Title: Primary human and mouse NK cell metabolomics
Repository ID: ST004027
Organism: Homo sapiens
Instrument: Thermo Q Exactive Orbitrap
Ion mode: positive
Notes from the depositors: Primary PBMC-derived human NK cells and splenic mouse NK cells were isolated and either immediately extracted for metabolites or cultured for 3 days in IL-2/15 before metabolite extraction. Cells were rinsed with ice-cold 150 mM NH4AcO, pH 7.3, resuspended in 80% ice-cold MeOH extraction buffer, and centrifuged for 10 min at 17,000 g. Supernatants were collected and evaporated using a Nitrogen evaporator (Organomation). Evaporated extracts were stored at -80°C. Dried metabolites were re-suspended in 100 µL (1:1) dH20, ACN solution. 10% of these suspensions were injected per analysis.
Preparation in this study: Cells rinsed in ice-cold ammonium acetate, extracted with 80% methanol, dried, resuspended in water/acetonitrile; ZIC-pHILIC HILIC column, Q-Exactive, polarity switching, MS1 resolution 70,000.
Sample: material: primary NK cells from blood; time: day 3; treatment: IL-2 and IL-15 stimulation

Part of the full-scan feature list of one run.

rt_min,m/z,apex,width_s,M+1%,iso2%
3.86,218.138,3.6e4,43,-,-
3.86,112.108,3.0e4,56,-,-
3.86,138.055,1.4e4,125,-,-
3.86,77.038,1.3e4,23,-,-
3.86,231.097,1.2e4,50,-,-
3.86,292.117,1.0e4,32,-,-
3.91,166.080,9.6e4,20,-,-
3.91,86.061,6.1e4,125,-,-
3.91,350.120,3.5e4,23,-,-
3.91,117.102,2.7e4,23,-,-
3.91,174.076,2.1e4,46,-,-
3.91,211.996,1.7e4,36,-,-
3.91,296.089,1.5e4,46,-,-
3.91,126.066,1.5e4,69,-,-
3.91,146.117,1.5e4,29,-,-
3.91,96.089,1.2e4,122,-,-
3.91,170.092,1.2e4,17,-,-
3.91,369.023,1.2e4,139,-,-
3.91,286.274,9.0e3,86,-,-
3.91,242.158,8.2e3,59,-,-
3.97,132.065,1.1e5,26,-,-
3.97,104.107,9.7e4,213,-,-
3.97,182.084,4.8e4,112,-,-
3.97,237.087,4.7e4,33,-,-
3.97,147.112,4.1e4,33,-,-
3.97,214.033,3.8e4,33,-,-
3.97,192.051,3.5e4,43,-,-
3.97,120.088,2.7e4,27,-,-
3.97,404.217,1.8e4,27,-,-
3.97,259.068,1.8e4,17,-,-
3.97,209.068,1.7e4,118,-,-
3.97,93.070,1.3e4,43,-,-
3.97,115.123,1.3e4,155,-,-
3.97,112.076,1.2e4,50,-,-
3.97,434.037,1.1e4,99,-,-
3.97,120.100,1.0e4,13,-,-
3.97,91.051,1.0e4,23,-,-
3.97,280.121,8.7e3,53,-,-
4.03,208.118,9.7e4,30,-,-
4.03,150.076,5.4e4,26,-,-
4.03,166.077,4.3e4,30,-,-
4.03,144.081,2.9e4,23,-,-
4.03,548.295,2.8e4,26,-,-
4.03,388.029,1.8e4,20,-,-
4.03,229.154,1.6e4,53,-,-
4.03,181.122,1.5e4,37,-,-
4.03,229.082,1.4e4,23,-,-
4.03,180.102,1.2e4,125,-,-
4.03,129.091,9.6e3,63,-,-
4.03,117.070,9.4e3,26,-,-
4.03,127.050,8.8e3,50,-,-
4.03,168.121,7.3e3,82,-,-
4.09,107.049,9.6e4,23,-,-
4.09,121.078,9.0e4,27,-,-
4.09,167.083,7.0e4,23,-,-
4.09,551.404,4.9e4,26,30,-
4.09,421.137,4.6e4,30,22,-
4.09,102.047,4.0e4,27,-,-
4.09,397.110,3.5e4,27,-,-
4.09,91.054,3.4e4,36,-,-
4.09,503.420,3.3e4,23,-,-
4.09,119.073,3.3e4,23,-,-
4.09,148.075,3.2e4,20,-,-
4.09,121.065,2.8e4,23,-,-
4.09,105.070,2.6e4,30,-,-
4.09,245.113,2.5e4,34,-,-
4.09,77.038,2.3e4,20,-,-
4.09,248.149,2.1e4,37,-,-
4.09,114.055,2.1e4,76,-,-
4.09,226.024,1.9e4,26,-,-
4.09,505.241,1.8e4,43,-,-
4.09,380.173,1.4e4,79,-,-
4.09,170.154,1.2e4,62,-,-
4.09,212.115,1.1e4,43,-,-
4.09,198.112,8.8e3,102,-,-
4.09,420.318,7.7e3,53,-,-
4.14,137.039,5.5e4,17,-,-
4.14,112.108,3.1e4,40,-,-
4.14,265.139,2.9e4,23,-,-
4.14,192.102,2.6e4,43,-,-
4.14,166.098,2.3e4,23,-,-
4.14,98.060,1.1e4,27,-,-
4.14,224.127,9.2e3,83,-,-
4.20,87.100,9.7e4,13,-,-
4.20,137.053,4.2e4,20,-,-
4.20,230.138,2.2e4,50,-,-
4.20,208.064,2.2e4,63,-,-
4.20,239.211,1.4e4,20,-,-
4.20,89.071,1.2e4,30,-,-
4.20,282.278,1.1e4,24,-,-
4.20,186.952,8.9e3,63,-,-
4.25,316.136,8.0e4,37,16,-
4.25,295.065,7.0e4,20,-,-
4.25,112.051,5.7e4,27,-,-
4.25,285.216,5.3e4,27,-,-
4.25,258.133,3.5e4,30,-,-
4.25,183.087,3.1e4,17,-,-
4.25,110.035,3.0e4,17,-,-
4.25,112.116,2.6e4,50,-,-
4.25,160.025,1.5e4,17,-,-
4.25,212.164,1.1e4,43,-,-
4.25,196.080,1.1e4,66,-,-
4.30,175.001,7.1e4,27,-,-
4.30,462.145,9.0e3,30,-,-
4.30,276.126,8.9e3,30,-,-
4.37,72.081,6.6e4,13,-,-
4.37,300.277,4.3e4,37,-,-
4.37,203.102,3.3e4,20,-,-
4.37,387.152,1.6e4,37,-,-
4.37,262.164,1.5e4,30,-,-
4.37,132.091,1.3e4,34,-,-
4.37,94.066,1.0e4,112,-,-
4.37,812.612,9.5e3,27,-,-
4.37,205.119,9.3e3,30,-,-
4.37,297.160,7.9e3,23,-,-
4.42,469.435,5.4e4,43,-,-
4.42,132.095,4.2e4,40,-,-
4.42,398.373,1.9e4,17,-,-
4.42,76.076,1.8e4,23,-,-
4.42,255.206,1.5e4,26,-,-
4.42,210.079,1.4e4,43,-,-
4.42,438.241,8.8e3,30,-,-
4.42,169.086,6.6e3,30,-,-
4.47,132.096,1.0e5,23,-,-
4.47,88.076,6.5e4,16,-,-
4.47,132.118,1.4e4,37,-,-
4.47,220.107,1.4e4,23,-,-
4.47,164.092,1.2e4,20,-,-
4.47,319.115,7.6e3,26,-,-
4.47,86.104,7.6e3,30,-,-
4.53,132.106,1.0e5,43,-,-
4.53,133.100,6.0e4,20,-,-
4.53,132.109,5.4e4,37,-,-
4.53,132.110,2.4e4,40,-,-
4.53,169.097,2.3e4,16,-,-
4.53,370.233,2.2e4,60,-,-
4.53,109.076,1.9e4,20,-,-
4.53,416.259,1.8e4,37,38,-
4.53,422.183,1.8e4,70,-,-
4.53,85.029,1.6e4,26,-,-
4.53,132.085,1.6e4,37,-,-
4.53,175.053,1.0e4,13,-,-
4.59,86.099,8.9e4,37,-,-
4.59,517.420,4.7e4,46,-,-
4.59,514.311,4.1e4,46,35,-
4.59,209.092,3.7e4,27,-,-
4.59,204.133,2.4e4,23,-,-
4.59,192.065,2.2e4,23,-,-
4.59,271.201,2.2e4,40,-,-
4.59,470.439,2.1e4,33,-,-
4.59,436.189,2.0e4,27,-,-
4.59,231.074,1.6e4,16,-,-
4.59,354.044,1.5e4,43,-,-
4.59,80.050,1.2e4,33,-,-
4.59,444.269,1.2e4,37,-,-
4.59,341.097,9.3e3,23,-,-
4.59,247.166,8.1e3,56,-,-
4.59,505.220,8.0e3,40,-,-
4.64,173.092,8.5e4,20,-,-
4.64,133.099,6.4e4,43,-,-
4.64,165.087,4.5e4,23,-,-
4.64,122.081,4.2e4,20,-,-
4.64,158.117,3.9e4,56,-,-
4.64,187.068,3.6e4,20,-,-
4.64,147.076,2.4e4,20,-,-
4.64,194.098,1.6e4,56,-,-
4.64,432.237,1.2e4,145,-,-
4.64,205.120,9.7e3,23,-,-
4.64,153.102,7.9e3,55,-,-
4.64,201.159,7.8e3,20,-,-
4.64,285.165,7.7e3,30,-,-
4.70,79.022,7.7e4,112,-,-
4.70,130.086,5.6e4,30,-,-
4.70,87.094,4.1e4,40,-,-
4.70,86.101,3.6e4,26,-,-
4.70,145.049,3.2e4,33,-,-
4.70,458.171,1.2e4,23,-,-
4.70,84.081,1.1e4,30,-,-
4.70,276.067,1.1e4,30,-,-
4.70,365.158,8.6e3,40,-,-
4.70,119.083,6.5e3,27,-,-
4.75,72.081,7.3e4,17,-,-
4.75,127.073,6.4e4,20,-,-
4.75,113.964,2.9e4,13,-,-
4.75,157.108,2.7e4,27,-,-
4.75,186.112,2.4e4,26,-,-
4.75,206.045,2.0e4,20,-,-
4.75,269.087,1.7e4,20,-,-
4.75,110.097,9.5e3,36,-,-
4.75,421.199,9.3e3,60,-,-
4.75,132.080,7.6e3,30,-,-
4.75,452.167,7.1e3,23,-,-
4.81,291.069,8.0e4,26,-,-
4.81,88.076,6.7e4,13,-,-
4.81,532.170,5.0e4,43,-,-
4.81,414.208,2.6e4,30,-,-
4.81,80.050,2.2e4,17,-,-
4.81,430.185,1.8e4,23,-,-
4.81,327.090,1.6e4,33,-,-
4.81,518.423,1.6e4,43,-,-
4.81,236.124,1.5e4,40,-,-
4.81,256.227,6.9e3,45,-,-
4.86,221.092,9.7e4,36,-,-
4.86,86.094,7.7e4,23,-,-
4.86,531.501,7.2e4,53,-,-
4.86,203.081,5.9e4,40,-,-
4.86,86.095,5.1e4,10,-,-
4.86,215.102,2.9e4,20,-,-
4.86,307.043,2.4e4,26,-,-
4.86,301.150,2.1e4,26,-,-
4.86,175.086,2.0e4,30,-,-
4.86,536.125,1.1e4,39,-,-
4.86,212.128,9.0e3,102,-,-
4.86,434.137,8.2e3,23,-,-
4.86,124.040,6.5e3,20,-,-
4.92,678.289,5.1e4,39,77,-
4.92,194.022,3.6e4,16,-,-
4.92,116.144,3.2e4,10,-,-
4.92,155.054,2.1e4,16,-,-
4.92,172.040,1.3e4,16,-,-
4.92,396.168,1.3e4,86,-,-
4.92,364.094,1.3e4,49,-,-
4.92,364.345,1.2e4,100,-,-
4.92,416.027,1.1e4,69,-,-
4.92,476.061,1.1e4,26,-,-
4.92,99.044,6.7e3,23,-,-
4.97,312.110,8.2e4,19,13,-
4.97,375.165,8.1e4,23,22,-
4.97,294.100,5.0e4,16,-,-
4.97,150.051,2.6e4,19,-,-
4.97,162.112,1.1e4,29,-,-
5.03,249.060,8.8e4,19,16,-
5.03,385.101,5.8e4,43,-,-
5.03,325.037,5.5e4,33,-,-
5.03,223.128,3.5e4,19,-,-
5.03,124.024,3.1e4,23,-,-
5.03,199.180,3.0e4,39,-,-
5.03,165.051,2.6e4,23,-,-
5.03,532.504,1.7e4,62,-,-
5.03,112.076,1.3e4,26,-,-
5.03,195.995,1.2e4,23,-,-
5.03,139.075,6.9e3,39,-,-
5.03,96.064,6.3e3,46,-,-
5.03,124.112,6.2e3,36,-,-
5.08,106.049,7.8e4,13,-,-
5.08,243.052,7.6e4,19,-,-
5.08,130.044,5.6e4,13,-,-
5.08,151.058,4.7e4,13,-,-
5.08,131.047,3.2e4,16,-,-
5.08,134.031,2.9e4,13,-,-
5.08,128.071,2.9e4,26,-,-
5.08,277.061,2.8e4,10,-,-
5.08,160.133,2.6e4,13,-,-
5.08,154.086,2.4e4,29,-,-
5.08,303.056,2.3e4,16,-,-
5.08,331.988,1.9e4,36,65,-
5.08,111.044,1.3e4,22,-,-
5.08,460.147,1.2e4,13,-,-
5.08,399.881,1.2e4,52,-,-
5.08,535.376,1.1e4,13,-,-
5.08,165.091,7.5e3,52,-,-
5.08,147.117,7.0e3,36,-,-
5.13,201.087,1.0e5,10,-,-
5.13,138.055,9.1e4,26,-,-
5.13,302.120,7.9e4,9,-,-
5.13,164.091,7.7e4,13,-,-
5.13,143.073,7.1e4,9,-,-
5.13,172.060,6.8e4,16,-,-
5.13,144.065,6.3e4,29,-,-
5.13,227.102,3.9e4,13,-,-
5.13,117.058,3.9e4,9,-,-
5.13,467.383,3.8e4,13,-,-
5.13,189.067,3.3e4,9,-,-
5.13,142.065,3.2e4,9,-,-
5.13,216.122,2.9e4,23,-,-
5.13,141.066,2.8e4,13,-,-
5.13,206.094,2.6e4,9,-,-
5.13,160.076,2.4e4,9,-,-
5.13,100.051,2.3e4,19,-,-
5.13,360.323,2.1e4,19,-,-
5.13,123.055,2.1e4,32,-,-
5.13,156.065,1.4e4,49,-,-
5.13,105.074,1.3e4,49,-,-
5.13,246.133,1.3e4,52,-,-
5.13,124.076,1.2e4,72,-,-
5.13,168.065,1.1e4,52,-,-
5.13,125.060,1.1e4,36,-,-
5.13,137.132,9.9e3,55,-,-
5.13,166.053,9.5e3,45,-,-
5.13,237.195,8.6e3,75,-,-
5.13,163.039,7.9e3,39,-,-
5.13,156.102,7.0e3,39,-,-
5.13,114.128,7.0e3,32,-,-
5.18,176.092,7.8e4,19,-,-
5.18,190.107,6.5e4,23,-,-
5.18,229.154,5.8e4,13,-,-
5.18,194.102,5.2e4,16,-,-
5.18,203.102,2.5e4,29,-,-
5.18,142.097,1.9e4,16,-,-
5.18,185.092,1.8e4,16,-,-
5.18,227.114,1.5e4,10,-,-
5.18,132.066,9.8e3,55,-,-
5.18,167.106,9.5e3,72,-,-
5.18,236.081,8.3e3,39,-,-
5.18,171.138,7.5e3,39,-,-
5.18,133.101,6.2e3,26,-,-
5.18,675.675,5.8e3,39,-,-
5.24,150.022,7.8e4,13,-,-
5.24,237.087,6.5e4,16,13,-
5.24,244.092,2.3e4,22,-,-
5.24,241.081,2.2e4,13,-,-
5.24,381.297,1.5e4,48,-,-
5.24,217.118,1.2e4,19,-,-
5.24,139.018,9.8e3,42,-,-
5.24,192.050,9.7e3,42,-,-
5.24,179.143,5.5e3,23,-,-
5.29,203.052,6.2e4,36,-,-
5.29,166.107,5.4e4,16,-,-
5.29,221.092,5.3e4,19,-,-
5.29,128.954,5.2e4,16,-,-
5.29,120.066,4.7e4,29,-,-
5.29,121.040,4.2e4,13,-,-
5.29,184.071,3.1e4,13,-,-
5.29,190.071,2.8e4,16,-,-
5.29,157.061,2.7e4,13,-,-
5.29,212.033,2.2e4,26,-,-
5.29,164.067,2.0e4,32,-,-
5.29,266.074,1.7e4,22,-,-
5.29,182.048,1.5e4,13,-,-
5.29,166.975,1.3e4,36,-,-
5.29,353.265,1.2e4,33,-,-
5.29,173.117,8.9e3,29,-,-
5.29,160.060,7.1e3,13,-,-
5.29,110.097,6.8e3,23,-,-
5.29,236.149,6.1e3,19,-,-
5.35,112.108,2.0e4,29,-,-
5.35,217.068,7.1e3,16,-,-
5.35,215.164,5.9e3,23,-,-
5.35,193.002,4.6e3,20,-,-
5.40,267.058,3.5e4,19,-,-
5.40,148.097,2.9e4,36,-,-
5.40,273.105,2.5e4,23,-,-
5.40,282.119,1.6e4,10,-,-
5.40,186.076,1.4e4,32,-,-
5.40,129.102,1.2e4,23,-,-
5.40,134.081,1.2e4,19,-,-
5.40,354.336,8.9e3,29,-,-
5.40,184.097,8.9e3,16,-,-
5.40,318.938,7.8e3,26,-,-
5.40,185.153,6.5e3,32,-,-
5.45,212.084,1.1e5,55,-,-
5.45,88.040,7.8e4,16,-,-
5.45,272.073,7.0e4,20,-,-
5.45,174.038,6.5e4,20,-,-
5.45,250.092,5.9e4,16,-,-
5.45,192.087,3.9e4,23,-,-
5.45,373.137,3.3e4,16,-,-
5.45,160.097,2.6e4,42,-,-
5.45,503.404,2.6e4,16,-,-
5.45,118.081,2.0e4,16,-,-
5.45,216.049,2.0e4,13,-,-
5.45,178.107,2.0e4,16,-,-
5.45,112.076,1.7e4,45,-,-
5.45,356.217,1.6e4,13,-,-
5.45,294.055,1.3e4,16,-,-
5.45,141.113,1.3e4,52,-,-
5.45,202.043,1.2e4,20,-,-
5.45,194.067,1.0e4,13,-,-
5.45,84.081,9.7e3,26,-,-
5.45,190.012,9.6e3,13,-,-
5.45,103.956,8.9e3,65,-,-
5.45,340.029,8.0e3,13,-,-
5.45,359.315,7.5e3,19,-,-
5.45,244.133,7.5e3,26,-,-
5.45,234.065,7.3e3,29,-,-
5.45,135.080,6.7e3,29,-,-
5.45,239.148,6.6e3,26,-,-
5.45,229.118,6.4e3,20,-,-
5.45,245.193,6.1e3,26,-,-
5.45,150.077,5.5e3,20,-,-
5.45,139.123,5.3e3,19,-,-
5.51,162.050,1.1e5,20,-,-
5.51,278.123,7.4e4,16,-,-
5.51,130.086,6.9e4,23,-,-
5.51,166.072,5.2e4,16,-,-
5.51,260.112,4.5e4,16,-,-
5.51,175.071,3.5e4,16,-,-
5.51,455.420,3.3e4,16,-,-
5.51,301.110,3.0e4,13,-,-
5.51,500.295,2.9e4,16,-,-
5.51,119.084,2.6e4,16,-,-
5.51,96.081,2.2e4,16,-,-
5.51,197.053,2.2e4,13,-,-
5.51,70.065,1.6e4,10,-,-
5.51,152.070,1.4e4,20,-,-
5.51,351.143,1.4e4,16,-,-
5.51,202.068,1.4e4,26,-,-
5.51,219.196,1.2e4,26,-,-
5.51,150.112,1.2e4,16,-,-
5.51,422.183,1.0e4,20,-,-
